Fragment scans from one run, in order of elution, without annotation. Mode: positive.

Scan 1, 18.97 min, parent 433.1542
m/z,I(rel)
159.056,2
187.142,1
215.057,9
223.009,5
227.118,1
244.934,8
271.237,12
279.048,23
295.127,1
320.983,28
322.898,5
335.126,100
377.046,95
377.932,2
433.157,62

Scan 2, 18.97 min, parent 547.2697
m/z,I(rel)
319.103,6
331.241,5
427.257,8
440.849,4
473.326,6
484.951,9
487.479,22
488.355,8
490.408,19
491.233,100
503.340,14
504.400,5
505.111,6
506.191,4
528.494,12
529.427,63
530.387,61
538.829,13

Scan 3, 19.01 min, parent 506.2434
m/z,I(rel)
208.026,7
245.149,7
250.223,100
349.258,7
365.334,31
379.120,7
412.156,7
419.433,13
421.263,8
445.431,6
446.424,7
448.056,7
449.235,9
458.267,16
471.219,7
488.289,78
489.210,75
490.177,15

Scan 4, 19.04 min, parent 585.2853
m/z,I(rel)
97.076,100
139.899,3
149.823,3
168.946,3
171.038,3
175.219,3
207.058,3
233.750,4
306.724,3
377.076,5
426.493,3
499.210,17
536.820,3
583.141,3

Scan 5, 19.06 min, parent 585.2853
m/z,I(rel)
283.217,9
309.210,9
356.213,25
357.206,23
371.301,11
383.166,11
499.371,11
525.361,20
527.257,14
529.166,26
540.430,12
549.305,12
555.517,9
556.300,13
566.502,23
567.461,100
568.449,53
576.185,12

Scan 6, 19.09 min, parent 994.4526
m/z,I(rel)
586.069,47
648.357,35
681.442,31
684.162,36
765.255,35
766.459,92
787.573,74
853.237,38
907.520,40
908.645,41
909.616,70
932.821,34
940.772,32
957.699,41
962.568,63
975.999,100
976.953,35
977.601,35

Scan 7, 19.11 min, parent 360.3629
m/z,I(rel)
117.098,3
119.063,38
120.049,5
136.121,1
240.251,100
241.244,17

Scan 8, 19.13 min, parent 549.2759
m/z,I(rel)
120.966,8
134.041,4
184.073,72
185.076,9
189.988,7
207.769,4
207.998,52
209.001,5
261.006,4
341.304,20
342.308,31
394.683,5
434.157,6
443.250,14
444.256,26
461.263,46
462.266,100
537.240,4

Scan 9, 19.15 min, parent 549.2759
m/z,I(rel)
184.006,14
208.028,23
355.134,5
421.368,6
443.296,29
444.224,100
460.434,5
461.334,21
462.318,74
489.218,26
493.241,6
503.241,6
504.511,6
507.116,4
530.418,17
531.346,87
532.244,8
540.423,6

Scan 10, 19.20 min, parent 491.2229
m/z,I(rel)
106.147,3
144.021,3
147.020,10
148.024,4
173.797,2
184.073,12
292.291,2
321.027,12
322.031,25
323.033,33
332.141,3
377.094,7
378.094,38
379.096,59
434.156,12
435.063,3
435.159,48
491.220,100

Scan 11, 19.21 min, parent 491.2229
m/z,I(rel)
278.246,2
283.349,3
321.160,2
355.315,3
378.176,8
379.152,13
402.210,2
403.031,4
405.970,2
432.134,2
433.089,3
434.166,31
435.210,100
464.942,2
472.835,8
475.149,2
479.358,3
482.089,3

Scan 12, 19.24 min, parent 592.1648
m/z,I(rel)
399.218,1
495.075,10
505.259,2
524.262,1
536.132,39
551.150,100
551.809,3
573.292,1
574.399,6
575.343,2

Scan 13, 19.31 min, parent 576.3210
m/z,I(rel)
183.990,16
207.206,3
413.339,5
433.171,100
469.346,4
489.278,5
499.547,4
516.343,9
517.347,10
518.394,9
520.342,4
531.397,16
533.268,3
541.367,4
557.435,5
558.370,23
559.378,41
567.968,10

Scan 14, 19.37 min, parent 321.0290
m/z,I(rel)
83.120,2
85.116,1
129.004,1
143.134,2
146.936,100
161.040,2
165.016,7
174.955,12
205.123,2
223.104,7
239.071,4
241.032,59
243.180,1
254.974,12
290.921,3
302.914,5
304.045,2

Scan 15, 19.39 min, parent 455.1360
m/z,I(rel)
157.080,7
213.129,13
226.997,6
273.246,5
285.233,4
295.997,8
301.080,3
329.146,5
351.236,5
392.235,4
395.302,4
397.122,7
409.260,3
436.398,10
437.373,27
438.333,10
446.780,100
447.386,21

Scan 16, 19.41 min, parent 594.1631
m/z,I(rel)
184.073,3
481.043,11
496.079,4
497.074,100
514.090,2
515.084,42
553.136,5
571.148,4

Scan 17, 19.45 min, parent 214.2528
m/z,I(rel)
114.078,33
121.018,6
122.098,8
125.005,6
139.137,3
140.991,9
154.112,6
154.968,7
156.104,4
157.127,26
158.027,100
169.996,5
172.047,15
196.156,25
197.076,49

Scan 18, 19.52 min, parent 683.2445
m/z,I(rel)
104.108,7
116.968,33
133.085,10
137.835,5
146.981,9
184.074,8
195.035,100
250.088,5
369.050,5
389.255,6
545.379,55
658.936,5

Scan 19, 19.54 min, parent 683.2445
m/z,I(rel)
195.014,32
502.375,10
545.456,50
563.687,25
585.585,10
594.113,11
598.145,24
620.297,27
622.528,12
627.280,33
630.476,15
638.423,10
641.085,10
651.653,10
652.554,11
665.426,77
674.334,100
675.004,12

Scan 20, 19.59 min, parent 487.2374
m/z,I(rel)
217.018,4
235.083,55
281.005,100
281.913,1
431.200,14
469.342,1

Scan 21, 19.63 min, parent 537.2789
m/z,I(rel)
167.037,7
193.055,17
217.049,3
223.129,3
281.124,4
295.110,37
297.101,14
309.119,5
311.203,4
313.080,17
321.119,12
399.193,100
415.145,3
417.197,13
504.172,8
518.652,3
519.434,17
520.184,19

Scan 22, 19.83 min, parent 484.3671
m/z,I(rel)
104.070,100
105.058,32
106.144,10
184.040,3
343.291,2
399.005,5
410.167,3
422.189,2
423.264,4
424.265,5
425.365,5
426.343,2
431.373,2
441.108,4
464.709,2
466.326,24
467.370,68
476.039,5

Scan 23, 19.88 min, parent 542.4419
m/z,I(rel)
97.101,2
111.117,2
215.128,93
283.263,100
542.441,31

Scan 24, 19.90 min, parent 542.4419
m/z,I(rel)
209.151,15
215.078,58
216.167,1
260.236,3
283.236,100
284.248,3
297.220,2
311.282,1
328.387,2
367.183,26
482.265,2
497.286,3
507.350,2
524.272,6
525.385,22
526.259,1
534.030,2
542.437,46

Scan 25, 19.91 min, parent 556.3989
m/z,I(rel)
104.107,100
125.000,1
184.073,20
556.397,47

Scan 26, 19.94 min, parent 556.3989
m/z,I(rel)
184.021,10
371.157,27
415.360,97
469.278,8
471.279,7
472.384,5
495.322,12
496.357,29
497.314,37
498.230,18
513.252,7
520.278,9
521.554,6
528.471,7
538.323,69
539.382,100
540.065,9
547.543,20

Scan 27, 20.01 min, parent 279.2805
m/z,I(rel)
95.085,1
123.118,1
149.023,3
238.929,1
279.279,100

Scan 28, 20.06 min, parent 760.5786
m/z,I(rel)
97.101,4
111.117,3
117.091,9
125.000,3
131.070,3
133.086,67
135.102,2
161.116,1
175.096,2
177.112,18
184.073,100
197.228,1
221.138,2
241.251,1
285.277,1

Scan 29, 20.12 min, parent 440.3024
m/z,I(rel)
266.284,68
267.287,38
268.291,100
284.295,28
285.298,20
286.301,51
364.262,3
365.264,4
366.267,18
420.286,2
422.293,56
440.303,61

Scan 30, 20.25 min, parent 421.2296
m/z,I(rel)
133.086,1
266.284,53
267.287,44
309.103,8
365.166,100

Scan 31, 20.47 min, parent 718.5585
m/z,I(rel)
90.063,8
91.064,2
97.101,3
111.117,3
117.091,9
118.095,2
127.075,2
131.070,4
133.086,57
134.089,18
135.090,4
177.112,17
178.115,6
179.118,2
184.073,100
221.139,2
286.280,2
366.225,5

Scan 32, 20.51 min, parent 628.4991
m/z,I(rel)
177.044,2
309.235,2
329.247,1
341.399,2
342.374,1
415.294,34
522.392,1
523.506,2
525.313,2
543.214,2
553.252,1
567.483,3
568.555,1
569.275,3
570.227,1
592.333,2
610.385,8
611.493,100

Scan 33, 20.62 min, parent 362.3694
m/z,I(rel)
119.086,17
120.089,20
121.092,5
240.269,1
241.272,5
242.275,4
243.287,1
244.291,1
362.369,100

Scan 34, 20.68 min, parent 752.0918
m/z,I(rel)
142.943,2
170.943,10
504.372,1
653.529,14
654.496,3
666.182,2
667.213,2
690.386,1
691.526,1
692.364,2
693.252,1
695.472,1
707.551,1
716.741,2
733.531,6
734.429,10
735.086,100
736.417,2

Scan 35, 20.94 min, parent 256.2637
m/z,I(rel)
151.121,4
162.151,5
165.145,5
168.142,4
185.164,4
195.101,4
196.162,12
197.092,5
198.149,10
200.015,4
210.142,19
211.270,7
213.167,5
215.046,5
220.227,30
238.265,100
239.114,32
247.210,6

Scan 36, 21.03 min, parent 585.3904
m/z,I(rel)
133.086,6
163.112,3
164.115,3
177.112,1
219.174,85
220.177,100
221.180,38

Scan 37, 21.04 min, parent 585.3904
m/z,I(rel)
219.117,83
220.138,100
221.085,35
371.250,4
455.341,2
456.317,3
510.825,4
511.577,2
512.406,4
525.430,2
527.367,2
529.249,2
537.421,2
541.278,2
549.207,2
567.387,19
568.487,47
576.727,3

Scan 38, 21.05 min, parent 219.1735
m/z,I(rel)
91.061,5
109.150,6
140.974,14
155.119,7
158.913,24
162.970,53
177.138,36
191.150,10
201.184,100
203.147,89

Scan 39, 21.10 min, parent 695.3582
m/z,I(rel)
184.149,17
242.175,10
357.829,17
389.162,9
508.553,10
561.477,16
603.296,10
610.332,100
616.501,9
634.241,13
635.446,21
637.635,11
639.471,10
659.456,13
676.390,10
677.597,22
678.388,24
686.608,57

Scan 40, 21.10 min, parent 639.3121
m/z,I(rel)
147.117,1
239.046,1
337.023,3
338.027,3
339.029,3
393.086,5
394.089,9
395.092,7
470.121,2
471.123,3
525.179,2
526.183,17
527.186,34
582.246,23
583.249,100
639.312,15

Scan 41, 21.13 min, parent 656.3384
m/z,I(rel)
371.396,1
396.488,1
442.352,2
493.831,1
506.791,1
534.967,1
545.432,2
600.377,3
611.543,2
614.170,1
620.461,1
634.305,1
638.399,4
639.365,100
640.328,2
641.314,2

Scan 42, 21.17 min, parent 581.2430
m/z,I(rel)
147.117,2
189.164,1
239.047,2
295.110,2
337.024,11
338.028,1
393.087,21
394.090,3
469.118,9
470.122,2
525.180,62
526.184,14
581.243,100

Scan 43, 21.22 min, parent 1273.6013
m/z,I(rel)
469.385,1
525.283,15
581.289,39
637.321,100
638.086,2
1255.905,3

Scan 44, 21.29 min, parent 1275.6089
m/z,I(rel)
469.188,5
470.074,6
525.209,12
526.294,21
527.140,5
581.359,39
582.305,35
583.341,17
637.355,67
638.327,100
639.406,40
801.593,4
944.864,2
957.398,2
1084.333,5
1176.664,2
1257.795,3
1266.249,6

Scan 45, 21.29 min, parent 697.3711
m/z,I(rel)
102.142,2
186.164,3
226.758,3
286.287,3
297.130,2
363.153,3
469.096,5
525.167,18
581.243,100
637.304,84
639.751,3
643.563,3
659.287,12
693.998,3

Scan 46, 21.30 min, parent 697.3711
m/z,I(rel)
303.107,20
311.148,30
415.445,16
423.123,14
446.148,8
577.886,17
609.735,10
637.397,30
641.323,55
659.573,100
660.305,18
661.289,32
673.279,16
682.564,6

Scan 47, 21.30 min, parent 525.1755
m/z,I(rel)
141.070,9
159.081,5
169.076,3
175.016,3
227.047,8
239.047,38
240.051,4
283.110,6
295.110,4
313.121,2
337.024,20
338.028,2
393.088,7
413.056,17
414.060,3
469.119,92
470.122,19
525.181,100

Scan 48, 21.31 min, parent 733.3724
m/z,I(rel)
93.061,4
104.998,5
125.000,6
138.055,5
184.073,100
185.077,7
228.923,5
239.041,5
316.304,6
342.284,4
413.051,6
469.104,9
525.161,19
526.169,7
692.648,5

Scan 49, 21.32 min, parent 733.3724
m/z,I(rel)
337.395,31
372.157,20
450.909,27
562.427,40
609.558,33
630.224,11
642.215,17
645.184,26
646.486,29
691.442,33
698.339,71
714.372,13
716.769,23
725.639,100

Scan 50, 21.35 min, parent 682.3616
m/z,I(rel)
164.047,2
191.109,1
372.289,1
386.268,2
457.455,2
534.079,2
558.345,2
619.947,2
637.395,100
655.687,1
660.257,2
664.392,4
665.071,1
673.483,3

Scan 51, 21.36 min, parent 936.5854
m/z,I(rel)
300.124,49
397.855,17
509.217,39
618.852,57
639.194,71
649.435,40
659.233,88
731.368,13
803.377,59
825.701,26
850.691,40
881.400,100
905.718,82
919.667,17
934.430,79

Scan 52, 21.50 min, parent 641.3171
m/z,I(rel)
307.009,1
361.209,1
451.223,2
528.266,1
529.278,5
543.618,1
583.437,1
584.379,30
585.307,100

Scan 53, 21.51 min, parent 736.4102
m/z,I(rel)
100.112,100
109.064,2
127.075,5
673.064,5

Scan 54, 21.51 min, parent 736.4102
m/z,I(rel)
215.116,32
346.252,39
415.195,56
432.099,57
437.047,21
484.303,29
595.045,41
647.225,72
651.027,22
681.994,37
690.446,33
692.940,33
700.449,31
701.296,100
710.251,64
717.606,67
719.422,40
720.549,73

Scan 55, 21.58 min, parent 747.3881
m/z,I(rel)
161.151,16
184.046,100
245.185,14
448.703,17
472.461,19
474.526,30
506.169,20
519.301,14
548.460,15
559.062,16
636.453,17
662.427,47
691.256,20
703.297,15
718.799,36
720.472,14
729.451,43
730.481,23

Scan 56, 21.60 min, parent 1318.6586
m/z,I(rel)
367.162,21
549.506,5
683.187,21
693.197,12
971.247,18
1000.777,100
1034.363,11
1037.375,16
1047.323,21
1059.901,18
1119.769,6
1215.287,40
1219.745,20
1300.935,14

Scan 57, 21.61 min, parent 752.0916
m/z,I(rel)
93.034,2
111.044,2
114.091,4
115.075,50
125.060,3
143.070,100
171.065,21
205.159,2
222.183,2
292.945,2
304.263,8
525.164,10
526.167,4
581.225,4
582.227,2
647.049,8
650.256,2
653.502,2

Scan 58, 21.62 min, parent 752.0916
m/z,I(rel)
162.997,1
170.994,11
293.100,1
471.293,1
481.039,1
487.848,1
601.422,1
618.298,2
653.533,10
693.226,2
695.445,2
702.852,3
707.033,2
707.705,2
730.217,1
733.731,2
735.002,100
743.865,2

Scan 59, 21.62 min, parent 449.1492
m/z,I(rel)
117.009,9
126.053,7
162.125,5
224.978,53
255.139,6
255.722,5
260.991,41
288.893,5
306.341,5
337.024,46
346.309,9
391.367,14
393.086,100
399.698,5
447.180,11
449.151,49

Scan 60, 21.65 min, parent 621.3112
m/z,I(rel)
249.047,3
281.090,4
297.202,2
322.821,2
353.249,21
449.939,6
452.083,2
509.242,14
565.292,100
567.697,5

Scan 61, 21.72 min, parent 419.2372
m/z,I(rel)
117.033,21
127.096,1
167.127,1
181.162,3
193.081,15
219.136,5
221.072,41
275.066,2
297.128,100
298.093,1
323.231,3
341.225,1
401.259,3

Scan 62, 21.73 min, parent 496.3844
m/z,I(rel)
104.107,100
125.000,5
133.086,44
174.203,2
177.112,13
184.073,55
211.030,2
227.057,2
259.110,2
283.176,8
326.932,2
336.021,4
364.018,10
435.222,4

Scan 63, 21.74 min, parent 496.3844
m/z,I(rel)
148.989,7
168.915,17
243.006,11
261.162,14
289.162,8
302.346,25
329.109,22
343.229,48
351.424,15
397.704,39
406.459,5
428.446,18
435.263,100
436.184,19
478.420,94
479.381,57

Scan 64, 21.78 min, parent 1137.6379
m/z,I(rel)
501.278,50
509.850,16
533.740,24
569.602,43
659.849,18
780.322,36
921.132,17
961.220,20
1017.600,19
1037.040,49
1050.724,19
1052.894,26
1077.151,25
1101.664,100
1102.460,45
1105.776,26
1119.636,74
1133.659,24

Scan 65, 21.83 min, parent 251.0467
m/z,I(rel)
117.149,15
123.026,5
149.114,3
159.085,3
163.095,3
167.165,3
175.107,56
179.074,3
183.166,3
193.249,3
207.051,4
209.147,12
215.162,17
219.008,3
223.133,5
233.116,100
233.968,6
251.046,58

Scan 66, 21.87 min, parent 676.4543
m/z,I(rel)
184.055,100
290.046,6
320.959,6
442.273,6
545.453,4
561.545,3
586.326,4
588.442,5
591.244,9
602.775,8
612.992,4
617.059,7
619.479,13
620.339,55
621.195,4
632.195,5
654.399,4
658.479,20

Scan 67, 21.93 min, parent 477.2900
m/z,I(rel)
263.233,10
341.300,16
347.177,12
357.276,15
373.327,45
375.107,10
376.221,10
393.355,10
415.341,11
417.212,28
420.475,14
421.247,21
441.415,10
445.255,10
449.286,9
459.279,100
460.243,44
468.710,9

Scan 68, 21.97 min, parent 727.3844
m/z,I(rel)
628.646,3
629.558,2
630.500,1
659.447,2
667.445,11
669.300,100
670.412,3
681.523,1
691.647,2
700.453,1
708.568,3
709.517,4
710.538,2

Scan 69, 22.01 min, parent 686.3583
m/z,I(rel)
341.016,9
355.061,11
357.156,14
419.093,12
429.183,37
430.094,25
431.129,100
447.178,12
459.368,10
468.070,11
523.291,12
524.317,52
588.545,10
627.366,14
664.119,9
667.797,10
668.408,26
669.500,35

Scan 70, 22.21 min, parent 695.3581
m/z,I(rel)
523.039,9
545.431,14
563.584,8
597.550,21
610.299,49
615.848,18
621.421,10
629.317,14
634.159,9
635.315,100
637.030,22
639.184,16
651.519,10
652.475,16
663.588,10
676.680,20
677.473,33
678.403,26

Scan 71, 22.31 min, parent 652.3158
m/z,I(rel)
183.937,15
185.045,8
469.200,12
505.410,8
506.454,6
549.287,7
567.228,20
579.339,12
589.432,10
595.226,8
596.466,15
608.135,9
621.434,6
630.019,6
633.334,12
634.402,33
635.419,100
642.868,10

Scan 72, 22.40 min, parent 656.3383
m/z,I(rel)
369.392,12
414.288,13
426.081,8
457.399,10
560.524,10
571.307,24
595.357,18
596.230,14
597.450,31
598.212,17
599.066,10
612.150,11
620.486,13
629.096,22
637.843,24
638.479,100
639.685,15
641.210,10

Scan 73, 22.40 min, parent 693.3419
m/z,I(rel)
94.026,4
98.894,3
101.098,3
122.843,4
151.819,3
184.073,100
185.076,9
264.774,3
283.799,3
347.417,3
353.189,4
512.434,3
615.628,3
669.145,4

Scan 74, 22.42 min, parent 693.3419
m/z,I(rel)
183.988,100
353.207,20
395.128,19
415.369,14
427.377,15
457.375,17
487.314,16
527.229,14
562.345,14
591.772,18
608.384,37
633.527,25
635.408,14
637.454,93
638.359,22
649.134,14
675.268,95
676.487,21

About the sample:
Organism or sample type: Homo sapiens
Instrument: LTQ Orbitrap Velos
Preparation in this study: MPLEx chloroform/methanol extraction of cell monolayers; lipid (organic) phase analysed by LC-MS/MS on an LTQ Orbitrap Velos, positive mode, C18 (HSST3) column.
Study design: Human Calu-3 lung cells were infected with pandemic H1N1 influenza virus (Cal04) or mock-infected, and lipids were profiled over a time course. Five biological replicates per condition and time point were collected.
Method: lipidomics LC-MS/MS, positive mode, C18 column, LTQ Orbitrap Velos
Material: cultured lung cells, lipid extract
Extract: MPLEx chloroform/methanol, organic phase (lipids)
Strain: Calu-3
Time: 36 h
Treatment: pandemic H1N1 influenza virus (Cal04)
Study: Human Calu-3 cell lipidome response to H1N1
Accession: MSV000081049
